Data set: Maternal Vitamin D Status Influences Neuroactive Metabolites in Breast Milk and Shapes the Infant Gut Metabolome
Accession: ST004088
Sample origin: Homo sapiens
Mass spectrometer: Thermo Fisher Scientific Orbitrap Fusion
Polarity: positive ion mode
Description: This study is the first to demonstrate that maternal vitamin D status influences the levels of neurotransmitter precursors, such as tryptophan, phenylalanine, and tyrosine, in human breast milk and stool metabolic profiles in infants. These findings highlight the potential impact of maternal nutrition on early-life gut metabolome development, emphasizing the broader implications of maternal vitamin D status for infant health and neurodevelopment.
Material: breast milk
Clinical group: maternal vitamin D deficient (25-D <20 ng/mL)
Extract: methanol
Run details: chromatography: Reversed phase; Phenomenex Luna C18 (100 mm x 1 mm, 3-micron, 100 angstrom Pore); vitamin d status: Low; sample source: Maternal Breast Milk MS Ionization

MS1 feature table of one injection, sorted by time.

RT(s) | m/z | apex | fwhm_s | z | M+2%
1020 | 372.3041 | 1.7e4 | 14 | - | -
1020 | 535.2378 | 1.2e4 | 7 | - | -
1020 | 280.7353 | 3.6e4 | 11 | 2 | -
1020 | 371.3637 | 1.7e4 | 2 | - | -
1021 | 129.0546 | 1.0e5 | 5 | - | -
1021 | 371.3283 | 6.5e4 | 27 | - | -
1024 | 343.2955 | 7.5e4 | 9 | - | -
1024 | 227.1278 | 1.4e4 | 42 | - | -
1024 | 201.9757 | 1.5e4 | 4 | - | -
1024 | 165.9829 | 2.5e4 | 169 | - | -
1025 | 344.2988 | 1.7e4 | 9 | - | -
1025 | 150.0372 | 1.9e4 | 10 | - | -
1025 | 371.2266 | 1.6e4 | 6 | - | -
1026 | 184.9609 | 3.4e4 | 341 | - | -
1027 | 371.3005 | 5.6e4 | 3 | - | -
1028 | 163.1118 | 1.4e4 | 9 | - | -
1028 | 221.5363 | 1.4e4 | 14 | - | -
1029 | 239.1642 | 1.8e4 | 15 | - | -
1029 | 135.0805 | 1.3e4 | 14 | - | -
1029 | 176.1182 | 7.0e4 | 18 | - | -
1030 | 371.3632 | 1.4e4 | 7 | - | -
1030 | 201.9757 | 1.5e4 | 9 | - | -
1031 | 371.3006 | 7.4e4 | 7 | - | -
1032 | 111.9845 | 2.6e4 | 582 | - | -
1032 | 202.1802 | 5.0e4 | 908 | - | -
1033 | 223.0965 | 2.1e4 | 11 | - | -
1033 | 225.0546 | 1.5e4 | 7 | - | -
1033 | 371.3659 | 1.3e4 | 10 | - | -
1034 | 140.9913 | 1.4e4 | 206 | - | -
1034 | 129.0546 | 1.1e5 | 8 | - | -
1035 | 371.3287 | 6.3e4 | 22 | - | -
1036 | 211.1328 | 1.2e4 | 5 | - | -
1036 | 129.0546 | 1.0e5 | 5 | - | -
1037 | 184.1696 | 1.9e4 | 10 | - | -
1037 | 229.1992 | 1.6e4 | 16 | - | -
1037 | 429.2479 | 3.9e4 | 9 | 1 | -
1038 | 228.1958 | 9.5e4 | 16 | - | -
1038 | 205.1435 | 2.0e4 | 9 | - | -
1041 | 129.0546 | 1.1e5 | 5 | - | -
1041 | 397.3243 | 3.8e4 | 56 | 1 | -
